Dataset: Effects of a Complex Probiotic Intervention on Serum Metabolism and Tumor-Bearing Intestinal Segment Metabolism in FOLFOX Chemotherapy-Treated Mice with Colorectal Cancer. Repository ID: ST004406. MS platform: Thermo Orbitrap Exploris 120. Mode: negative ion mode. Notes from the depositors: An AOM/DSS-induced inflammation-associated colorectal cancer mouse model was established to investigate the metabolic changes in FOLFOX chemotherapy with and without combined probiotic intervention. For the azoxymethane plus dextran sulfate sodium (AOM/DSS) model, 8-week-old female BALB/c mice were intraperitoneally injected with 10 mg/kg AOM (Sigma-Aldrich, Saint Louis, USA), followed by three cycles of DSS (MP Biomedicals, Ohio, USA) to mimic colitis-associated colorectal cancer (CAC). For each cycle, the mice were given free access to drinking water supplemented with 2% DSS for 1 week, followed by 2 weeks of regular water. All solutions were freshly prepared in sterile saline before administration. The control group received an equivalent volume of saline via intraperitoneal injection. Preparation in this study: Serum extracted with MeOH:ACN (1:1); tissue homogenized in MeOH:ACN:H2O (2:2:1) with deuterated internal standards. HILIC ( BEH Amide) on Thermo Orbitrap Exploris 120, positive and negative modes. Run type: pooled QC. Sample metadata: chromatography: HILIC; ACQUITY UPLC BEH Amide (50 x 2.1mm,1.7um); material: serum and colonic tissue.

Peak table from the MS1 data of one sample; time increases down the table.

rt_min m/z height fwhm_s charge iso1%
2.05 146.982 4.0e5 7 - -
2.05 162.956 2.2e5 5 - -
2.06 612.385 1.4e6 5 1 38
2.06 450.261 4.7e5 3 - -
2.06 632.354 4.3e5 4 1 56
2.06 464.313 3.1e5 3 - -
2.06 226.995 2.3e5 13 - -
2.06 656.353 2.2e5 5 - -
2.06 215.041 1.7e5 3 - -
2.07 610.369 1.0e6 4 1 31
2.07 179.055 8.0e5 5 - -
2.07 291.056 7.7e5 4 1 13
2.07 923.500 6.4e5 5 1 56
2.07 270.974 5.4e5 4 - -
2.07 119.946 3.6e5 15 - -
2.07 901.541 3.6e5 3 1 73
2.07 174.001 3.2e5 7 - -
2.07 791.589 2.8e5 5 1 51
2.07 298.988 2.3e5 3 - -
2.07 313.118 2.3e5 5 - -
2.07 235.972 2.2e5 7 - -
2.07 189.054 2.1e5 5 - -
2.07 219.009 2.0e5 5 - -
2.07 925.748 1.7e5 4 - -
2.07 255.821 1.6e5 3 - -
2.07 283.253 1.5e5 3 - -
2.07 162.939 1.4e5 30 - -
2.07 419.046 1.4e5 5 - -
2.07 313.050 1.1e5 6 - -
2.08 197.807 1.2e6 4 - -
2.08 115.020 1.1e6 6 - -
2.08 195.810 1.0e6 3 - -
2.08 71.013 9.6e5 5 - -
2.08 199.804 7.0e5 3 - -
2.08 190.051 6.5e5 5 - -
2.08 672.349 6.5e5 3 1 41
2.08 279.039 4.5e5 3 - -
2.08 397.071 3.2e5 3 - -
2.08 448.178 2.4e5 3 - -
2.08 288.984 2.3e5 7 - -
2.08 172.018 1.6e5 5 - -
2.08 263.058 1.4e5 6 - -
2.08 267.231 1.2e5 11 - -
2.08 177.956 1.2e5 5 - -
2.09 377.195 1.2e6 3 1 22
2.09 438.297 4.7e5 3 - -
2.09 114.024 3.2e5 6 - -
2.09 297.206 2.8e5 2 - -
2.09 642.339 2.0e5 4 - -
2.09 600.349 1.5e5 2 - -
2.09 121.943 1.3e5 7 - -
2.10 648.348 7.2e5 3 - -
2.10 417.117 5.6e5 3 - -
2.10 277.023 4.9e5 8 - -
2.10 295.190 2.5e5 4 - -
2.11 618.338 9.9e5 3 - -
2.11 187.001 2.4e5 9 - -
2.11 275.056 1.7e5 4 - -
2.11 594.296 1.6e5 3 - -
2.11 115.039 8.7e4 12 - -
2.13 540.271 7.6e5 3 - -
2.13 295.128 7.4e5 3 - -
2.13 273.169 2.8e5 6 - -
2.13 285.206 2.7e5 5 - -
2.13 620.353 1.9e5 3 - -
2.13 230.996 1.6e5 3 - -
2.13 467.299 1.5e5 3 - -
2.13 257.238 1.2e5 63 - -
2.13 300.065 8.0e4 7 - -
2.13 94.980 7.3e4 11 - -
2.13 311.221 5.1e4 3 - -
2.14 249.077 6.5e5 4 - -
2.14 628.380 4.7e5 3 - -
2.14 142.050 4.3e5 3 - -
2.14 129.055 8.8e4 11 - -
2.14 247.062 8.6e4 11 - -
2.14 256.092 8.5e4 5 - -
2.14 762.581 7.8e4 6 - -
2.14 254.062 6.3e4 3 - -
2.14 85.029 6.1e4 9 - -
2.14 271.226 5.3e4 11 - -
2.14 223.797 5.0e4 7 - -
2.14 239.058 5.0e4 16 - -
2.14 87.045 4.7e4 6 - -
2.15 598.370 1.2e6 3 1 32
2.15 151.060 5.0e5 5 - -
2.15 248.081 1.6e5 3 - -
2.15 281.174 1.2e5 15 - -
2.15 601.347 1.1e5 6 - -
2.15 97.040 9.5e4 5 - -
2.15 246.980 8.1e4 6 - -
2.15 220.178 6.5e4 11 - -
2.15 189.034 6.0e4 4 - -
2.15 205.159 6.0e4 6 - -
2.15 172.030 5.7e4 5 - -
2.15 110.024 5.5e4 9 - -
2.15 325.182 4.4e4 11 - -
2.15 278.219 4.3e4 12 - -
2.16 516.271 6.6e5 3 1 28
2.16 594.339 4.1e5 4 1 30
2.16 222.076 2.6e5 3 - -
2.16 131.071 2.5e5 4 - -
2.16 269.211 9.4e4 60 - -
2.16 635.281 5.5e4 9 - -
2.16 192.855 4.9e4 12 - -
2.16 182.988 4.0e4 39 - -
2.17 155.009 9.4e5 3 - -
2.17 296.072 5.4e5 4 1 9
2.17 111.019 5.2e5 4 - -
2.17 239.986 3.8e5 3 - -
2.17 216.980 3.8e5 4 - -
2.17 269.053 2.3e5 4 - -
2.17 417.320 1.3e5 64 - -
2.17 620.459 9.2e4 7 - -
2.17 642.089 8.2e4 41 - -
2.17 233.077 6.6e4 4 - -
2.17 299.258 6.6e4 8 - -
2.17 271.050 6.2e4 3 - -
2.17 174.992 3.1e4 5 - -
2.18 229.068 1.9e6 3 1 9
2.18 215.053 1.2e6 3 1 9
2.18 185.042 8.0e5 3 - -
2.18 283.190 7.6e5 6 1 19
2.18 614.365 4.8e5 2 - -
2.18 231.026 4.7e5 3 - -
2.18 607.346 4.5e5 3 - -
2.18 147.065 3.6e5 3 - -
2.18 445.076 3.5e5 4 1 28
2.18 261.028 2.6e5 3 - -
2.18 600.349 2.5e5 4 - -
2.18 321.049 1.5e5 3 - -
2.18 241.118 1.5e5 3 - -
2.18 291.038 1.4e5 3 - -
2.18 573.314 1.1e5 5 - -
2.18 193.071 1.1e5 3 - -
2.18 443.255 9.8e4 2 - -
2.18 233.153 9.7e4 62 - -
2.18 286.034 8.9e4 4 - -
2.18 118.992 8.3e4 8 - -
2.18 311.185 8.2e4 4 - -
2.18 160.061 7.2e4 2 - -
2.18 247.041 6.9e4 3 - -
2.18 622.369 6.6e4 3 - -
2.18 135.894 6.1e4 9 - -
2.18 157.122 5.8e4 6 - -
2.18 195.932 5.6e4 9 - -
2.18 90.009 5.0e4 9 - -
2.18 352.211 4.0e4 5 - -
2.18 158.081 3.7e4 8 - -
2.18 253.092 3.6e4 6 - -
2.20 189.040 1.8e6 3 - -
2.20 570.339 1.1e6 4 1 25
2.20 407.278 1.1e6 4 1 29
2.20 287.056 3.8e5 3 - -
2.20 136.891 1.8e5 10 - -
2.20 245.083 1.6e5 3 - -
2.20 596.354 1.3e5 3 1 29
2.20 546.295 9.0e4 4 - -
2.20 142.020 8.6e4 6 - -
2.20 171.102 8.6e4 45 - -
2.20 116.928 7.7e4 16 - -
2.20 521.237 6.9e4 3 - -
2.20 102.056 5.8e4 10 - -
2.20 604.286 5.7e4 9 - -
2.20 636.349 5.4e4 2 - -
2.20 222.951 5.4e4 9 - -
2.20 684.100 5.4e4 37 - -
2.20 219.018 5.3e4 2 - -
2.20 250.144 5.1e4 7 - -
2.20 169.833 4.5e4 12 - -
2.20 153.991 4.3e4 10 - -
2.20 243.967 4.1e4 9 - -
2.20 224.003 3.5e4 12 - -
2.21 255.159 6.8e5 4 1 17
2.21 257.175 3.6e5 4 1 18
2.21 496.303 3.1e5 3 1 43
2.21 281.239 9.0e4 7 - -
2.21 165.836 6.3e4 14 - -
2.21 163.839 6.1e4 9 - -
2.21 237.185 5.0e4 15 - -
2.21 157.086 4.5e4 11 - -
2.21 167.836 3.7e4 9 - -
2.21 253.020 3.5e4 13 - -
2.22 209.948 6.1e5 16 1 12
2.22 246.991 6.0e5 3 - -
2.22 302.054 3.5e5 3 - -
2.22 556.324 2.3e5 3 - -
2.22 187.030 2.0e5 4 - -
2.22 277.110 1.9e5 3 - -
2.22 415.195 1.1e5 3 - -
2.22 243.898 7.2e4 12 - -
2.22 100.022 7.0e4 4 - -
2.22 144.012 5.7e4 4 - -
2.22 817.577 2.8e4 18 - -
2.22 172.830 2.8e4 7 - -
2.22 747.564 2.4e4 4 - -
2.23 117.055 1.4e5 6 - -
2.23 279.126 8.8e4 3 - -
2.23 190.858 6.1e4 12 - -
2.23 232.997 5.7e4 4 - -
2.23 187.009 5.6e4 4 - -
2.23 157.011 5.3e4 4 - -
2.23 142.974 5.1e4 7 - -
2.23 289.036 2.9e4 4 - -
2.24 73.029 6.8e5 4 - -
2.24 263.112 3.2e5 3 - -
2.24 216.076 1.2e5 3 - -
2.24 540.329 1.2e5 4 1 36
2.24 165.076 9.9e4 3 - -
2.24 263.093 8.1e4 4 - -
2.24 509.237 6.7e4 3 - -
2.24 171.056 3.3e4 10 - -
2.24 115.076 2.7e4 6 - -
2.26 214.076 2.8e5 3 - -
2.26 158.118 1.4e5 4 - -
2.26 173.025 9.1e4 8 - -
2.26 188.971 8.6e4 4 - -
2.26 284.124 6.9e4 4 - -
2.26 189.112 4.6e4 3 - -
2.26 207.050 4.3e4 6 - -
2.26 278.053 4.1e4 4 - -
2.26 225.185 3.7e4 16 - -
2.26 171.946 3.2e4 6 - -
2.26 566.344 3.1e4 3 - -
2.26 142.998 2.6e4 16 - -
2.26 669.083 2.6e4 3 - -
2.26 92.025 2.3e4 8 - -
2.27 306.056 1.7e6 4 1 10
2.27 242.077 8.2e5 4 1 11
2.27 328.038 7.8e5 4 1 13
2.27 202.986 2.1e5 6 - -
2.27 344.012 1.7e5 4 - -
2.27 153.030 1.6e5 4 - -
2.27 253.143 1.6e5 7 - -
2.27 188.092 1.5e5 3 - -
2.27 487.130 1.2e5 3 - -
2.27 183.040 1.0e5 4 - -
2.27 355.074 5.7e4 4 - -
2.27 395.098 5.7e4 4 - -
2.27 401.971 5.2e4 3 - -
2.27 303.017 5.1e4 3 - -
2.27 610.334 4.2e4 3 - -
2.27 350.063 3.9e4 3 - -
2.27 138.019 3.1e4 23 - -
2.27 274.060 2.8e4 4 - -
2.27 285.169 2.7e4 3 - -
2.27 331.031 2.6e4 4 - -
2.27 440.177 2.5e4 11 - -
2.28 269.065 3.8e5 3 1 13
2.28 127.001 1.7e5 7 - -
2.28 301.020 1.3e5 4 - -
2.28 271.190 8.1e4 12 - -
2.28 265.043 6.0e4 3 - -
2.28 302.098 4.7e4 4 - -
2.28 244.058 4.6e4 4 - -
2.28 509.112 4.5e4 3 - -
2.29 249.185 7.3e4 4 - -
2.29 240.035 5.2e4 32 - -
2.29 281.256 3.4e4 7 - -
2.30 393.263 1.0e5 4 - -
2.30 346.140 4.2e4 4 - -
2.32 357.213 2.2e5 3 - -
2.32 263.164 7.1e4 5 - -
2.32 167.012 4.3e4 3 - -
2.32 159.029 3.1e4 14 - -
2.32 619.286 2.4e4 7 - -
2.32 308.000 2.3e4 15 - -
2.33 307.154 1.2e5 5 - -
2.33 137.024 5.1e4 8 - -
2.33 220.064 4.5e4 4 - -
2.33 309.169 3.8e4 5 - -
2.34 230.996 1.9e6 4 1 10
2.34 277.072 2.8e5 10 1 10
2.34 216.980 2.1e5 4 - -
2.34 248.092 1.4e5 21 - -
2.34 245.092 1.4e5 18 - -
2.34 410.199 7.5e4 5 - -
2.34 205.028 7.5e4 15 - -
2.34 276.076 6.7e4 10 - -
2.34 268.952 5.4e4 4 - -
2.34 315.973 5.2e4 3 - -
2.34 274.103 4.9e4 13 - -
2.34 194.045 4.8e4 4 - -
2.34 337.955 3.8e4 4 - -
2.34 241.143 2.7e4 6 - -
2.36 353.929 7.3e4 4 - -
2.36 252.978 7.2e4 4 - -
2.36 345.136 3.3e4 3 - -
2.36 357.134 2.9e4 4 - -
2.36 438.906 2.7e4 3 - -
2.37 269.175 3.6e5 5 1 14
2.37 686.329 1.2e5 3 - -
2.37 267.159 8.4e4 7 - -
2.37 223.169 7.1e4 5 - -
2.38 662.329 1.0e5 3 1 36
2.38 283.028 4.5e4 12 - -
2.38 227.103 4.2e4 4 - -
2.38 261.123 3.9e4 3 - -
2.38 172.097 2.4e4 5 - -
2.39 257.175 2.7e5 6 1 14
2.39 220.082 4.9e4 7 - -
2.39 295.154 4.8e4 5 - -
2.39 530.278 3.9e4 3 - -
2.39 325.201 2.4e4 5 - -
2.41 215.032 9.5e5 9 1 6
2.41 256.058 6.5e5 4 1 9
2.41 364.212 5.1e4 3 - -
2.41 186.076 3.9e4 4 - -
2.41 243.054 3.5e4 10 - -
2.41 182.929 3.2e4 11 - -
2.41 192.958 3.0e4 20 - -
2.42 283.077 1.5e6 5 1 9
2.42 188.082 6.6e5 5 1 10
2.42 251.078 7.9e4 5 - -
2.42 638.329 7.7e4 2 1 37
2.43 386.199 2.0e5 3 1 20
2.43 525.033 1.1e5 4 - -
2.43 690.288 1.0e5 4 - -
2.43 222.097 5.7e4 4 - -
2.43 531.277 4.8e4 3 - -
2.43 144.102 4.1e4 4 - -
2.43 262.012 3.7e4 4 - -
2.43 327.070 2.3e4 6 - -
2.44 242.051 5.7e5 9 - -
2.44 285.092 2.8e5 4 - -
2.44 132.867 2.0e5 37 - -
2.44 258.074 1.0e5 4 - -
2.44 273.090 5.3e4 3 - -
2.44 309.169 4.2e4 3 - -
2.44 367.104 4.1e4 8 - -
2.44 315.068 3.7e4 7 - -
2.44 175.097 3.5e4 4 - -
2.44 101.060 2.5e4 19 - -
2.45 130.050 5.4e5 4 - -
2.45 221.011 4.0e5 3 - -
2.45 384.183 4.0e5 3 1 25
2.45 643.286 3.1e5 3 - -
2.45 236.078 7.5e4 4 - -
2.45 206.049 4.9e4 3 - -
2.45 299.072 3.2e4 13 - -
2.45 192.052 2.4e4 3 - -
2.47 253.092 3.7e5 4 1 11
2.47 537.232 2.4e5 3 - -
2.47 193.071 2.2e5 4 - -
2.47 599.318 1.9e5 2 - -
2.47 102.038 1.4e5 14 - -
2.47 202.107 9.3e4 3 - -
2.47 336.071 8.5e4 2 - -
2.47 229.047 5.9e4 3 - -
2.47 470.214 4.0e4 4 - -
2.47 211.169 2.8e4 7 - -
2.47 188.091 2.7e4 4 - -
2.47 208.934 2.5e4 9 - -
2.47 249.149 2.5e4 3 - -
2.48 491.336 3.2e4 8 - -
2.48 251.095 2.8e4 6 - -
2.49 595.287 1.3e6 2 - -
2.49 429.081 1.7e5 3 - -
2.49 261.006 1.7e5 5 - -
2.49 515.240 3.6e4 3 - -
2.51 235.952 3.5e4 10 - -
2.52 568.266 4.6e4 4 - -
2.52 240.046 3.0e4 20 - -
2.53 643.286 1.7e6 3 1 35
2.53 267.992 1.8e5 5 - -
2.53 212.022 1.8e5 3 - -
2.53 544.266 9.7e4 4 1 22
2.53 359.150 6.7e4 3 - -
2.53 299.185 5.9e4 4 - -
2.53 382.168 5.3e4 3 - -
2.53 283.270 4.7e4 5 - -
2.53 404.993 4.5e4 3 - -
2.53 237.097 4.2e4 3 - -
2.53 283.966 3.9e4 4 - -
2.53 401.180 3.6e4 4 - -
2.53 105.989 3.4e4 8 - -
2.53 193.024 3.4e4 10 - -
2.53 343.087 3.4e4 8 - -
2.54 103.035 1.9e6 11 - -
2.54 599.318 1.5e6 2 1 29
2.54 341.082 1.3e6 11 - -
2.54 358.168 1.3e6 3 1 18
2.54 701.289 6.1e5 3 1 33
2.54 704.263 4.9e5 3 - -
2.54 314.063 3.5e5 14 - -
2.54 717.262 3.5e5 3 - -
2.54 109.040 3.3e5 25 - -
2.54 327.216 3.1e5 3 1 17
2.54 204.029 3.0e5 6 - -
2.54 720.237 2.6e5 3 - -
2.54 165.005 2.5e5 3 - -
2.54 825.290 2.5e5 3 - -
2.54 145.013 2.4e5 6 - -
2.54 139.025 2.4e5 3 - -
2.54 106.041 2.1e5 29 - -
2.54 278.087 2.0e5 15 - -
2.54 677.245 2.0e5 3 - -
2.54 134.864 1.9e5 28 - -
2.54 140.009 1.8e5 3 - -
2.54 395.098 1.7e5 3 - -
